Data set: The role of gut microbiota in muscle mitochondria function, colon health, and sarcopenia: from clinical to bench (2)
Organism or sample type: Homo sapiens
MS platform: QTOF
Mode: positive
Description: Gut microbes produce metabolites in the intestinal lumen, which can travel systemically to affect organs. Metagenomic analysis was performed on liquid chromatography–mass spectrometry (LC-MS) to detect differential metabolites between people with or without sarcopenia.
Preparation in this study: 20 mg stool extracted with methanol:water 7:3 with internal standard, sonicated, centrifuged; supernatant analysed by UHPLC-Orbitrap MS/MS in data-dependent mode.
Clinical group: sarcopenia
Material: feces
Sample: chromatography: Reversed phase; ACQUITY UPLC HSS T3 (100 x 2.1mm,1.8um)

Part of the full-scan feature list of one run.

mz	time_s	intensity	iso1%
155.082	50	8.3e3	7
101.060	50	6.7e3	-
138.055	50	6.1e3	-
128.107	50	4.2e3	-
137.071	50	2.0e3	-
176.129	51	5.5e3	10
118.086	51	4.9e3	-
230.186	51	2.4e3	-
130.087	51	1.6e4	5
84.081	51	8.2e3	5
186.087	51	5.4e3	-
188.128	51	2.6e3	-
168.065	51	2.6e3	-
173.140	51	2.3e3	-
210.112	51	1.7e3	-
70.066	51	1.6e3	-
158.092	51	1.6e3	-
204.134	52	2.2e3	-
182.081	52	2.0e3	-
165.132	52	1.3e5	4
277.069	53	2.4e3	-
239.026	54	3.8e4	14
161.012	54	1.1e4	12
90.007	54	7.2e3	-
112.087	54	5.7e3	-
95.061	54	4.9e3	-
129.013	54	4.1e3	-
82.495	54	3.0e3	-
381.037	54	1.8e3	-
91.005	54	1.6e3	-
255.004	54	3.0e4	5
176.989	54	1.9e4	4
188.176	54	5.6e3	9
121.501	54	2.5e3	-
246.181	55	1.6e4	11
104.108	55	5.2e3	-
185.140	55	3.5e3	-
202.191	55	3.5e3	-
101.004	55	2.8e3	-
87.044	56	5.5e3	-
213.124	56	3.1e3	-
152.071	56	3.1e3	-
169.097	56	2.4e3	-
132.102	57	4.2e4	5
114.092	57	3.4e3	-
243.134	57	2.5e3	-
97.995	57	7.3e3	-
72.081	58	5.9e4	3
137.002	58	2.2e3	-
162.058	58	1.2e4	6
140.071	58	7.7e3	7
170.081	58	4.1e3	-
200.091	58	2.7e3	-
58.988	58	2.4e3	-
116.053	58	1.7e3	-
176.165	58	1.7e3	-
378.175	58	1.6e3	-
63.999	59	3.3e3	-
198.076	59	3.0e3	-
90.483	59	2.8e3	-
123.092	59	1.9e3	-
357.224	59	1.8e3	-
153.102	59	3.4e3	-
201.159	59	2.6e3	-
171.113	59	2.1e3	-
135.092	59	2.0e3	-
79.022	60	4.4e5	1
160.134	60	2.6e5	5
251.975	60	5.9e3	10
154.097	60	4.9e3	-
192.962	60	2.4e3	-
122.072	60	1.2e4	6
265.112	60	1.1e4	11
144.048	60	3.2e3	-
101.060	61	7.6e3	4
84.081	61	4.3e3	-
146.118	61	3.3e5	4
179.147	61	1.3e4	7
132.113	61	7.4e3	-
128.107	61	6.5e3	-
183.113	61	1.7e3	-
86.097	62	1.0e4	-
171.150	62	4.7e3	-
149.107	62	3.5e3	-
145.134	62	3.1e3	-
176.129	62	1.7e3	-
155.082	63	9.2e3	7
137.071	63	3.1e3	-
137.107	63	3.9e3	-
244.118	64	3.3e3	-
154.087	64	1.7e3	-
139.050	65	2.0e3	-
200.092	65	1.0e4	9
126.056	65	4.0e3	-
95.061	65	2.3e3	-
173.140	66	2.0e4	7
168.113	66	1.1e4	6
185.129	66	2.3e3	-
114.092	66	1.6e3	-
230.186	66	7.0e3	12
96.044	66	4.0e3	-
210.113	67	4.1e3	-
158.092	67	2.2e3	-
150.058	67	2.0e3	-
195.113	67	1.9e3	-
204.134	68	1.6e4	9
137.046	68	1.1e4	7
70.066	68	8.2e3	7
124.039	68	7.2e3	-
182.081	68	7.1e3	9
188.128	68	4.2e3	-
212.092	68	4.1e3	14
136.062	68	3.5e3	-
226.107	68	3.2e3	-
180.102	68	3.0e3	-
112.087	68	2.3e3	-
250.165	68	2.3e3	-
227.139	68	2.0e3	-
194.165	68	1.8e3	-
168.065	68	1.7e3	-
136.076	68	1.7e3	-
112.050	68	1.7e3	-
184.144	68	1.6e3	-
265.111	68	3.2e3	18
224.092	68	2.5e3	-
213.123	68	2.1e3	-
292.149	68	2.1e3	-
256.120	68	2.1e3	-
242.103	68	1.7e3	-
145.134	68	1.6e3	-
162.059	69	3.1e5	4
116.053	69	3.1e4	4
145.031	69	3.6e3	-
348.176	69	2.9e3	16
274.139	69	2.3e3	-
272.114	69	1.9e3	15
88.039	69	1.6e3	-
120.011	69	1.4e4	-
330.155	69	4.4e3	19
74.006	69	4.3e3	-
186.124	69	3.9e3	-
260.026	69	2.6e3	-
337.146	70	3.8e3	15
251.974	70	2.0e3	-
312.144	70	1.9e3	25
153.035	71	1.8e4	7
125.040	71	7.1e3	-
97.045	71	3.0e3	-
170.061	71	2.5e3	-
286.139	72	2.3e3	-
272.123	72	1.7e3	-
142.123	72	1.6e3	-
86.097	72	1.0e5	3
132.102	72	7.5e4	4
159.150	72	1.7e4	8
144.066	72	4.5e3	-
170.081	72	1.9e3	-
230.113	73	4.6e3	11
233.149	73	2.7e3	-
158.082	73	1.9e3	-
236.149	73	1.6e3	-
226.155	73	8.4e3	11
342.155	74	2.5e3	-
166.073	75	6.5e4	4
142.098	75	6.0e3	6
209.128	75	3.0e3	11
346.197	75	2.4e3	18
161.008	75	2.3e3	-
240.087	75	1.4e4	10
174.124	75	7.0e3	7
190.143	75	3.1e3	9
178.090	75	2.6e3	-
217.155	76	1.8e3	-
242.113	76	2.1e3	-
196.097	77	5.3e4	6
270.134	77	3.3e3	22
382.149	77	2.4e3	22
96.044	77	2.2e3	-
189.043	77	2.6e3	-
137.045	78	2.6e3	-
121.065	78	1.6e4	-
138.092	78	1.9e3	-
151.061	79	2.8e3	-
185.092	80	1.9e3	-
267.134	81	2.8e3	-
230.102	81	1.7e3	16
212.099	82	2.6e3	-
227.150	82	1.2e4	10
300.155	82	2.5e3	19
160.097	82	1.9e3	-
174.113	83	2.0e3	-
187.155	84	8.8e3	8
258.144	85	2.4e3	14
210.076	85	2.1e3	-
137.046	86	1.2e4	5
404.193	87	2.7e3	23
121.065	89	2.7e4	7
434.189	89	2.1e4	15
182.067	89	8.2e3	6
152.107	89	1.7e4	7
198.062	89	2.0e3	-
182.129	90	6.4e3	8
152.057	90	2.7e3	-
234.011	91	1.6e3	-
264.090	96	1.2e4	10
130.087	96	1.7e3	-
180.102	97	6.9e3	14
382.149	97	4.5e3	21
312.144	97	4.1e3	19
257.149	97	1.6e3	-
124.024	98	2.3e3	-
172.977	98	1.8e3	-
98.976	99	4.5e4	-
140.002	99	4.5e3	-
101.950	99	1.8e3	-
173.961	99	1.1e4	7
72.938	99	3.6e3	-
199.108	99	3.1e3	-
214.987	99	2.3e3	11
131.950	99	1.7e3	-
114.948	100	8.1e3	-
157.018	102	3.0e3	-
150.055	102	1.7e3	-
268.104	102	1.0e4	11
224.103	102	2.1e3	-
265.118	104	2.2e3	19
239.114	105	3.0e3	-
250.094	106	3.0e3	-
279.170	107	2.6e3	19
252.109	108	8.1e3	15
136.062	108	5.1e3	7
120.081	108	1.3e5	6
166.087	108	8.8e4	5
103.054	109	9.2e3	8
131.049	109	4.1e3	11
107.049	109	2.6e3	-
77.039	109	2.6e3	-
264.054	109	2.1e3	-
148.076	111	2.9e3	11
160.076	111	1.0e4	9
191.118	111	9.5e3	9
167.056	111	5.2e3	9
205.097	112	7.9e3	11
210.112	112	2.5e3	-
162.055	112	5.3e3	10
158.997	112	3.0e3	-
127.050	112	2.2e3	-
309.180	113	9.5e3	16
155.974	113	5.2e3	-
238.119	116	2.3e3	-
205.133	117	2.1e3	-
219.113	117	2.0e3	-
151.061	117	2.0e3	-
180.102	117	1.6e3	-
100.076	117	7.4e4	3
198.044	117	1.7e3	-
242.113	118	5.1e3	13
122.057	118	2.1e3	-
213.123	118	1.6e3	-
217.104	121	3.6e3	11
160.097	121	2.3e3	-
195.121	121	1.7e3	-
182.079	122	4.9e3	9
220.118	123	2.8e4	7
242.100	123	1.3e4	8
196.097	123	3.8e3	12
308.197	123	2.0e3	-
338.053	126	2.0e5	6
259.079	126	2.7e4	7
293.186	126	1.6e3	20
189.027	126	1.8e4	6
295.165	126	7.8e3	17
155.039	127	2.1e3	-
319.130	127	1.6e3	-
325.175	127	2.0e3	-
341.207	129	3.2e3	19
213.098	130	2.9e3	-
245.186	130	2.6e3	-
185.103	130	1.6e3	-
231.170	131	4.5e3	13
238.071	132	2.2e3	-
111.044	133	1.7e3	-
196.144	133	7.0e3	12
309.192	133	3.3e3	22
188.067	135	8.4e3	8
245.088	135	2.9e3	14
225.123	135	2.4e3	14
170.056	135	2.3e3	-
292.118	135	1.6e3	25
267.070	135	1.6e3	-
185.129	135	2.3e3	-
276.087	136	1.8e3	-
162.055	136	4.8e3	12
229.154	136	3.1e3	-
208.060	136	2.7e3	-
230.043	136	1.8e3	-
293.160	138	4.4e3	-
192.066	138	2.3e3	-
275.110	138	2.0e3	-
309.191	139	2.6e3	-
197.067	139	1.9e3	-
255.133	140	1.7e3	-
378.118	141	2.1e3	21
339.036	141	1.3e4	10
210.129	141	6.1e3	10
193.102	141	2.9e3	-
192.096	142	5.7e3	-
188.070	143	4.4e3	15
205.097	143	2.3e3	-
261.130	143	7.5e3	10
239.149	143	5.8e3	11
293.161	144	7.1e3	15
200.047	146	1.1e4	9
154.042	146	9.1e3	9
299.110	146	2.6e3	-
279.207	147	1.7e3	-
271.081	148	4.6e3	14
293.063	148	3.9e3	15
314.160	148	1.6e3	21
181.072	148	1.0e4	8
452.159	148	3.8e3	20
474.141	148	1.6e3	-
192.138	150	1.6e3	-
323.196	150	2.3e3	21
100.076	152	1.7e3	-
286.144	153	3.4e3	20
314.207	154	3.9e3	19
450.175	154	1.8e3	26
386.228	156	1.8e3	-
400.182	156	3.4e3	17
319.135	157	2.0e3	24
210.113	159	3.8e3	-
305.157	160	1.0e4	10
300.201	160	5.4e3	10
283.175	160	5.3e3	12
319.151	160	2.7e3	-
261.047	161	9.2e3	10
215.082	163	5.6e3	14
314.175	164	8.7e3	16
210.113	166	4.8e3	-
114.092	166	2.7e3	-
152.034	166	1.7e3	-
268.118	166	2.3e3	-
144.081	168	6.1e3	9
379.136	168	2.2e3	23
196.097	170	2.0e3	-
256.191	170	7.1e3	13
130.159	171	3.9e3	-
295.165	171	3.1e3	15
363.162	171	1.8e3	-
344.228	173	1.9e4	11
349.183	173	1.2e4	13
327.201	173	4.2e3	13
482.308	173	2.0e3	30
365.157	173	1.8e3	22
303.134	175	4.9e3	15
234.134	176	1.5e4	11
256.116	176	8.2e3	10
144.081	176	4.2e3	12
217.097	176	2.7e3	15
171.092	176	2.2e3	21
84.045	176	1.6e3	-
169.077	177	1.9e3	-
266.175	178	2.8e3	15
195.088	179	1.7e4	7
225.123	182	2.8e3	-
110.065	182	1.3e4	8
82.071	182	2.4e3	-
185.097	182	2.1e3	-
229.097	184	1.1e4	11
402.233	184	2.5e3	22
407.188	184	1.9e3	-
231.113	184	1.0e4	13
525.266	184	3.9e3	23
388.255	185	1.0e5	10
393.210	185	5.5e4	9
409.183	185	7.0e3	15
371.228	185	6.7e3	16
158.096	185	4.8e3	12
525.266	190	3.3e3	28
231.113	190	7.5e3	14
185.107	190	4.4e3	-
244.096	190	2.9e3	17
158.096	191	3.6e3	11
183.092	191	3.2e3	17
252.123	191	1.6e3	-
342.169	192	7.1e3	18
241.097	193	2.2e3	-
340.259	193	3.6e3	22
362.242	193	2.1e3	20
446.259	194	2.7e3	19
265.105	194	2.2e3	-
451.214	194	2.2e3	14
432.281	194	2.4e5	12
453.209	194	1.6e4	14
437.236	195	1.1e5	11
415.253	195	7.0e3	16
274.144	196	4.6e3	16
258.206	196	4.0e3	14
227.082	198	6.0e4	10
